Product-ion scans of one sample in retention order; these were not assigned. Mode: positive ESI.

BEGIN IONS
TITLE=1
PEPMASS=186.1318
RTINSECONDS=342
75.0262 104
83.0873 53
89.0417 49
93.0377 36
99.0646 37
123.1171 56
127.0953 280
128.0990 35
145.1059 259
163.1163 999
164.1158 45
165.1121 32
181.1275 273
186.1319 132
END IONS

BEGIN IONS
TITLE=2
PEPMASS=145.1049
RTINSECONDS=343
75.0283 136
77.0065 39
79.0207 110
89.0442 58
93.0404 105
99.0019 42
103.9563 75
104.0092 35
121.9678 999
123.9635 110
127.0228 39
127.0983 46
131.9635 230
145.1062 65
END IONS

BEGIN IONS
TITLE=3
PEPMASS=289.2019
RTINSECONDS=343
118.9993 96
121.0142 905
122.0139 158
137.0093 934
138.0087 115
153.0045 509
155.0198 389
156.0191 93
171.0148 999
172.0148 104
205.1085 114
223.1179 681
239.1123 480
240.1156 90
END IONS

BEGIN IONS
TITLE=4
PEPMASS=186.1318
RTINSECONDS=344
75.0267 239
89.0441 86
103.0582 34
107.0542 56
127.0944 371
145.1049 324
146.1072 75
163.1163 999
163.9452 35
164.0595 44
164.1195 40
181.1273 286
182.1293 39
186.1318 192
END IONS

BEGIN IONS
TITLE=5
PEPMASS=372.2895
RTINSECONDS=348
85.0707 194
101.0581 510
129.0551 518
157.1022 205
159.1208 208
171.1168 241
173.1350 241
199.1501 288
255.1234 198
337.2542 385
354.2819 413
355.2633 216
370.2257 198
372.2856 999
END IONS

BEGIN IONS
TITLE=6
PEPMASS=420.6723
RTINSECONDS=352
81.0713 142
126.0260 157
137.0589 115
185.0970 321
209.1096 93
211.1196 83
219.0942 91
238.1470 86
297.1313 215
369.1426 111
382.3171 114
398.6819 999
399.1842 336
399.6826 192
END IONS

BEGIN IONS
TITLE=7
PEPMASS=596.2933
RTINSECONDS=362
104.1090 244
184.0735 604
516.1870 255
518.2020 284
536.2091 634
539.2296 339
542.1986 314
554.2281 541
557.2452 999
558.2502 370
575.2595 467
578.2753 267
594.3373 360
596.2946 800
END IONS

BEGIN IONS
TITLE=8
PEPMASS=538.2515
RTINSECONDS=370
120.9295 19
204.9750 25
217.9799 30
448.1817 33
464.2824 22
486.2816 22
502.2296 355
503.2361 153
504.2297 25
520.2382 302
521.2444 167
529.2421 27
536.2983 21
538.2505 999
END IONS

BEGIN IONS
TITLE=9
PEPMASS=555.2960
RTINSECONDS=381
104.1078 129
125.0007 47
184.0744 324
439.3228 92
457.3257 324
458.3274 95
473.3244 46
475.3396 999
476.3419 299
502.2999 70
520.3115 77
552.3270 223
553.2971 276
555.3030 60
END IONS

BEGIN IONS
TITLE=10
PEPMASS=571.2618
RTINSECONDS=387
104.1071 417
145.1003 113
184.0740 785
368.1882 119
417.2422 104
429.2326 109
437.2723 84
455.2827 90
535.2477 137
552.2167 95
553.2468 170
568.3281 528
569.3212 125
571.2574 999
END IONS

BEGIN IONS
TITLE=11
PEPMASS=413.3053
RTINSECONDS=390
107.0489 293
123.1184 306
159.1169 301
184.0768 280
201.1624 198
207.0848 215
243.2052 211
255.2086 547
257.2254 228
297.1120 194
395.2836 250
411.1778 263
411.2119 301
413.3011 999
END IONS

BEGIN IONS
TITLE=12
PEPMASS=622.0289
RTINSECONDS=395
212.9143 27
227.9222 20
254.9206 19
267.9435 22
289.9420 21
290.9246 21
291.9373 19
331.9558 24
393.9725 22
475.9937 26
477.9873 40
540.0047 68
570.2319 60
622.0279 999
END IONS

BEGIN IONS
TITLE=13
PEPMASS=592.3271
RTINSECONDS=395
148.0049 533
184.0742 518
441.3353 104
516.3152 152
536.3223 98
538.2924 303
539.2922 80
554.2531 117
556.3008 160
572.2663 80
574.3137 272
575.3199 110
590.2977 341
592.3301 999
END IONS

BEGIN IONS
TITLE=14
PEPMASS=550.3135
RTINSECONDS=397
86.0975 38
104.1078 304
105.1082 22
124.9988 42
184.0738 805
185.0766 54
253.1964 23
395.3291 40
431.3524 24
498.3590 27
516.3140 83
516.3690 40
532.3042 55
550.3134 999
END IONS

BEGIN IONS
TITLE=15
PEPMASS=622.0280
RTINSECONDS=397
184.0751 53
227.9254 33
229.9209 48
245.9343 33
267.9428 48
287.9457 32
393.9772 39
413.9791 39
455.9851 30
477.9892 47
540.0031 113
558.0197 30
570.2307 48
622.0272 999
END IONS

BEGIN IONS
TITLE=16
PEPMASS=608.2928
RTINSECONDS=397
184.0705 38
433.3271 28
469.1928 26
511.7905 26
534.1937 31
554.2668 147
571.2439 34
572.2656 143
590.2807 112
591.2858 49
592.2332 24
592.2876 25
594.2802 28
608.2917 999
END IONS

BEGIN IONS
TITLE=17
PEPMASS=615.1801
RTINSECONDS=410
182.0620 14
184.0702 45
313.1620 14
481.1187 14
483.1320 28
484.1403 13
496.1469 77
497.1524 228
498.1566 82
511.1682 21
556.1678 156
557.1690 60
558.1744 18
615.1799 999
END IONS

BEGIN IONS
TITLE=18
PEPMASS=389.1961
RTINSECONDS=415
121.0646 69
149.0598 43
167.0710 142
195.0678 80
223.0618 70
241.0680 57
251.1284 51
254.2024 27
297.1386 35
324.6849 30
337.2173 30
355.2668 32
387.2086 52
389.1951 999
END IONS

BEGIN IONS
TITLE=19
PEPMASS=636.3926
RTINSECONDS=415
89.0609 169
126.0218 629
184.0727 450
223.1456 185
337.2490 254
457.2952 711
458.2913 208
458.3207 265
462.2667 341
480.2801 999
481.2796 439
552.2369 215
633.3235 841
634.3332 329
END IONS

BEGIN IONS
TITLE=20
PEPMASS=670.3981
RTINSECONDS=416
126.0223 284
208.0643 62
213.1546 81
223.1457 62
337.2461 140
338.2614 71
355.2658 64
356.2710 65
462.2614 96
463.2706 123
480.2775 999
481.2809 272
482.2889 61
498.2856 119
END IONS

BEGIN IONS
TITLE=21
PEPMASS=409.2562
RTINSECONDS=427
81.0703 55
133.1003 94
135.0441 93
137.1357 56
145.0554 55
145.0990 66
159.1195 71
163.1499 56
209.0359 60
267.1019 62
314.1099 90
387.1696 56
407.2468 155
409.2512 999
END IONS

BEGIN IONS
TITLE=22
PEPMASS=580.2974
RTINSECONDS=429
161.1349 36
184.0737 135
231.9934 31
407.2604 37
528.2448 31
544.2767 569
545.2816 122
546.2774 51
562.2862 179
563.2913 78
577.2651 49
578.2827 112
578.3406 53
580.2985 999
END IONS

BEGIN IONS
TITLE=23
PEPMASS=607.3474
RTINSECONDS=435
97.0650 57
133.1020 29
159.1176 29
171.1183 53
177.1268 41
184.0711 56
269.1883 61
367.2978 63
395.2934 205
413.3053 116
414.3152 33
431.3150 999
432.3217 356
433.3210 71
END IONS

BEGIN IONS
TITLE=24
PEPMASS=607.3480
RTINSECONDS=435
97.0651 52
131.0836 32
147.1164 47
159.1161 32
177.1287 45
184.0745 95
229.1526 34
367.3059 34
377.2812 40
395.2936 195
396.2921 38
413.3037 65
431.3154 999
432.3181 309
END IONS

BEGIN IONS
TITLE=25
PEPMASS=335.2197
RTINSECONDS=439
87.0450 81
119.0859 98
129.0737 92
141.0190 96
187.1579 92
199.0728 90
225.1093 104
251.0990 87
266.9906 121
295.1312 100
302.8889 94
325.7100 165
333.2047 115
335.2181 999
END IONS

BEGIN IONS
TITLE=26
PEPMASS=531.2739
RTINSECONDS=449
91.0529 24
118.0881 394
119.0863 999
120.0894 58
129.0559 40
133.0670 61
135.0826 25
184.0730 30
263.1273 164
397.1948 49
414.3350 25
415.2195 40
493.2848 26
531.2738 87
END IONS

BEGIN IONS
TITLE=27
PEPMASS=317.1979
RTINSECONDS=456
95.0499 36
113.0590 63
123.0479 57
125.0239 61
141.0557 422
142.0764 29
149.0647 45
167.0353 95
169.0503 999
170.0585 79
187.0630 170
243.1247 99
244.1192 31
299.1934 78
END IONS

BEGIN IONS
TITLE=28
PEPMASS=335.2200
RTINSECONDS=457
168.0377 28
169.0489 65
172.1120 34
187.0595 32
218.8643 39
229.0726 29
238.1398 26
243.1226 37
255.2207 29
269.7469 29
301.2589 26
317.6734 27
333.2065 26
335.2179 999
END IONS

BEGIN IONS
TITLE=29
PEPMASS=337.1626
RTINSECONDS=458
81.0705 10
99.0826 12
117.0766 7
165.1259 6
166.1726 6
171.0033 7
242.1175 7
258.1996 7
281.0969 24
282.1620 8
291.2342 7
335.1754 9
335.2210 198
337.1622 999
END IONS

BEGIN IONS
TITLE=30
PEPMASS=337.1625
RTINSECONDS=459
104.1059 21
133.0672 15
153.0642 13
181.1205 14
184.0746 16
195.0962 13
213.0881 22
231.1502 16
245.1129 15
279.1105 15
318.2602 13
335.2202 705
335.2712 13
337.1647 999
END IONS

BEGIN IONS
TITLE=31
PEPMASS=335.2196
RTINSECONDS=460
83.0491 12
111.0804 11
158.9963 10
203.0101 11
207.1184 10
240.1025 21
278.0493 10
291.1400 17
294.2570 13
301.1797 10
315.1735 11
315.1982 13
317.2027 17
335.2197 999
END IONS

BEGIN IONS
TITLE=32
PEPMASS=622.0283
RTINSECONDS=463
148.0039 349
165.0910 36
184.0746 55
267.9393 44
393.9684 48
455.9919 41
475.9945 52
477.9964 38
502.2584 148
520.2686 133
521.2760 48
540.0106 78
620.3594 229
622.0287 999
END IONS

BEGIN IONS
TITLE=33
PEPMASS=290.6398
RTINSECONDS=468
86.0967 669
104.1047 593
118.9207 550
135.0815 347
136.9314 533
173.1022 999
173.1324 347
174.0988 356
184.0754 737
185.0541 406
188.2068 347
201.0939 889
210.9664 483
231.0647 364
END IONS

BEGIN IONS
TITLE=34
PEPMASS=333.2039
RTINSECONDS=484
91.0439 47
117.0690 53
125.0000 89
149.0625 67
184.0736 135
187.1149 71
187.1487 48
193.0799 52
219.1079 51
243.1338 101
280.1443 54
325.1995 80
331.1851 78
333.2032 999
END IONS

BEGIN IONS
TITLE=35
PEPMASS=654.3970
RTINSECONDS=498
86.0979 30
104.1058 31
125.0002 55
184.0740 999
185.0762 69
227.2002 19
318.2386 31
333.2016 27
496.3412 28
618.3759 356
619.3787 115
636.3823 50
652.3788 54
654.3947 242
END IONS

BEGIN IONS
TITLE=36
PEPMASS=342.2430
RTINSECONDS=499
77.0070 46
93.0696 38
145.1016 42
169.0854 39
184.0711 59
195.0664 35
197.0813 69
203.1318 37
209.1552 30
264.2706 33
301.2137 37
323.2000 72
325.2602 30
342.2454 999
END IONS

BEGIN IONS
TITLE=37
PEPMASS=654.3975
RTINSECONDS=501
86.0947 22
104.1076 22
125.0000 65
184.0742 999
185.0761 92
186.0745 14
227.2003 17
496.3446 31
618.3751 179
619.3781 64
620.3849 15
636.3901 20
652.3813 125
654.3988 172
END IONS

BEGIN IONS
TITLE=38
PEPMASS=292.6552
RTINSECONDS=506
93.0717 224
104.1095 396
112.9913 471
118.9239 260
136.9323 228
154.9422 284
166.0637 428
167.0484 220
167.0683 196
184.0734 999
196.9323 276
226.0182 236
240.1027 563
281.2344 192
END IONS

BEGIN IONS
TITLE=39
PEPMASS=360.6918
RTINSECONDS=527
86.1005 198
93.0715 187
163.0096 192
175.0038 240
184.0729 224
193.0196 820
211.0274 967
229.0369 999
235.0349 179
247.0494 490
259.0362 187
261.0650 422
309.8503 140
360.6917 965
END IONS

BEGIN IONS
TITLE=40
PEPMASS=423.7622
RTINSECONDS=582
86.0966 113
125.0007 71
184.0738 139
229.0733 93
247.0871 78
251.0966 124
269.1067 97
287.1165 100
333.1741 95
351.1864 185
369.1932 340
387.2049 526
419.2552 103
423.7609 999
END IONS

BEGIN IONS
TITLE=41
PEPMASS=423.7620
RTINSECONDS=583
86.0975 199
124.9993 112
163.0160 92
184.0725 135
211.0642 95
229.0766 193
247.0826 125
269.1066 77
333.1718 126
351.1836 217
369.1962 319
387.2052 539
388.2025 54
423.7621 999
END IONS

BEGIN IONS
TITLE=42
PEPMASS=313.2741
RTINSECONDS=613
81.0710 139
89.0619 72
109.0989 59
117.0758 82
142.0868 59
155.0881 48
169.1621 67
190.1705 79
197.0818 74
237.1631 57
254.2055 49
311.2365 302
311.3069 74
313.2721 999
END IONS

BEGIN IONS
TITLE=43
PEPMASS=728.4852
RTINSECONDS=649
86.0965 28
125.0005 61
184.0741 999
185.0769 38
186.0772 22
204.0842 11
264.2703 18
547.3996 14
714.5063 14
726.4692 26
728.4865 252
END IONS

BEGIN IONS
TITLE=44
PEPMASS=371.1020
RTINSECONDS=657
141.0916 96
152.0310 108
184.0757 89
249.9896 83
268.0032 150
268.9803 166
281.0493 102
285.0099 555
286.0131 295
287.0077 118
299.0616 324
355.0687 999
356.0742 318
357.0671 230
END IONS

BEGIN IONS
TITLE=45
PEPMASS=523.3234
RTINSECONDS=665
104.1067 93
155.0325 53
169.0864 48
184.0750 572
221.0813 45
285.1364 48
316.9284 57
318.7105 82
327.2113 53
415.7540 45
489.2056 58
520.3339 82
521.3120 375
523.3249 999
END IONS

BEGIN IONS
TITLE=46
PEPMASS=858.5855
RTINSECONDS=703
86.0964 32
98.9845 11
125.0006 100
146.9861 16
166.0630 19
184.0742 999
185.0787 39
186.0806 15
603.5363 10
760.5857 10
854.5632 27
855.5654 34
856.5650 87
858.5876 175
END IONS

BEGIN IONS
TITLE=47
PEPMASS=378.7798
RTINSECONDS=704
81.0692 76
83.0846 42
85.0671 32
93.0699 33
95.0714 34
95.0893 77
125.0005 109
155.0141 40
163.1478 31
176.9680 31
184.0744 999
185.0727 53
261.2199 41
343.7447 70
END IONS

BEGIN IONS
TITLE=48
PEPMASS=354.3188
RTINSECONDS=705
75.0275 182
77.0065 136
95.0168 113
99.0630 169
113.0788 134
117.0729 218
131.0889 287
149.0983 69
313.2913 554
314.2945 68
331.3037 999
332.3066 235
349.3136 158
354.3183 404
END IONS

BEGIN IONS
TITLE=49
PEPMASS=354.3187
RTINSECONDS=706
75.0271 134
77.0053 177
95.0172 62
99.0624 60
113.0798 75
117.0741 122
131.0912 85
147.0839 72
313.2923 308
331.3027 999
332.3087 271
333.3024 61
349.3110 112
354.3171 441
END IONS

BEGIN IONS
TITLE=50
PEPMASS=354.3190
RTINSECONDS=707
77.0057 95
79.0217 56
113.0808 89
117.0729 87
129.0727 57
131.0893 94
147.0853 107
313.2927 325
314.2920 75
331.3039 999
332.3066 194
349.3100 155
350.3115 79
354.3213 400
END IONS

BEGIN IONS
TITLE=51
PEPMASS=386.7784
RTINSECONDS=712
86.0987 116
104.1095 30
123.1164 33
125.0014 139
135.1179 34
161.1330 34
171.1194 26
179.1426 83
184.0742 999
185.0725 63
259.1566 23
277.2185 66
278.2216 24
386.7772 230
END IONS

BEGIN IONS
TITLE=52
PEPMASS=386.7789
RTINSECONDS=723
84.0904 122
86.0969 272
87.1093 125
97.0636 132
118.0642 129
125.0059 448
147.1197 154
184.0747 999
185.0744 115
262.2541 143
264.2689 140
277.2118 165
377.7765 132
386.7785 670
END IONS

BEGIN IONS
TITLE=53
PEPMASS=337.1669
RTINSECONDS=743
97.1014 799
125.1014 311
156.9821 259
159.9661 311
167.1114 289
181.0520 244
184.0757 999
195.0196 266
251.2646 355
296.3239 340
303.3025 333
321.3134 710
335.2149 252
337.1623 318
END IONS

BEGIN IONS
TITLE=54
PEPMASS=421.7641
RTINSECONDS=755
86.0971 216
125.0003 268
157.0153 226
160.9733 160
163.0153 200
174.9929 117
184.0746 328
189.0064 320
203.0259 180
225.0453 207
253.0694 140
337.1658 999
338.1642 253
339.1625 121
END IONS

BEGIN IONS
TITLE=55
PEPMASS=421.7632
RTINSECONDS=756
86.0968 429
125.0019 244
157.9877 112
163.0185 210
167.0003 112
184.0737 411
185.0171 158
189.0057 111
191.0051 142
225.0402 197
337.1702 999
338.1715 369
339.1638 397
421.7635 187
END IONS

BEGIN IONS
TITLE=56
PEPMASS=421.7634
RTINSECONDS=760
125.0035 143
163.0169 169
172.9918 111
174.9957 120
184.0746 503
189.0073 445
193.0274 110
203.0199 145
239.0613 155
337.1690 999
338.1642 112
339.1616 205
352.1858 109
421.7655 148
END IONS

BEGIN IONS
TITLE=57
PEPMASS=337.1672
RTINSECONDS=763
80.0585 194
85.1014 208
102.0916 278
111.1197 395
121.1031 166
123.1187 416
135.1152 347
186.9854 250
226.2207 326
237.2203 250
240.2429 305
268.2661 166
283.1829 326
321.3129 999
END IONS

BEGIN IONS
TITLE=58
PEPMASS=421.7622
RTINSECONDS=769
125.0010 172
181.0550 146
184.0748 341
189.0080 314
203.0276 137
239.0447 133
240.1039 119
243.0656 157
337.1653 999
338.1645 211
339.1675 142
341.1682 117
352.1873 125
421.7568 132
END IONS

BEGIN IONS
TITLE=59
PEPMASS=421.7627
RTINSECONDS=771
125.0009 204
163.0165 289
179.0185 115
184.0733 228
187.0078 135
189.0070 216
199.0275 121
213.0433 197
227.0392 125
335.1500 217
337.1676 999
338.1658 189
339.1672 222
421.7622 144
END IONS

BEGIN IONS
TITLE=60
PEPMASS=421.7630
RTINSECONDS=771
86.0973 268
122.9723 164
125.0017 404
140.9846 164
157.0129 185
163.0134 343
170.9953 132
184.0742 484
185.0211 166
200.9986 118
213.0375 123
337.1664 999
338.1730 244
339.1705 128
END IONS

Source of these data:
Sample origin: Mus musculus
Instrument: maXis 4G
Study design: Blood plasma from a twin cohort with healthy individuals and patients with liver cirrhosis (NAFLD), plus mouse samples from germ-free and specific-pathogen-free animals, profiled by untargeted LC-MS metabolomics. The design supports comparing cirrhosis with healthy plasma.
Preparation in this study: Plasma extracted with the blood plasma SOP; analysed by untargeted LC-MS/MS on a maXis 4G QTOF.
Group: germ-free mouse
Study: Nobel twin study blood plasma
Keywords: blood, serum, twins, NAFLD, Cirrhosis
MassIVE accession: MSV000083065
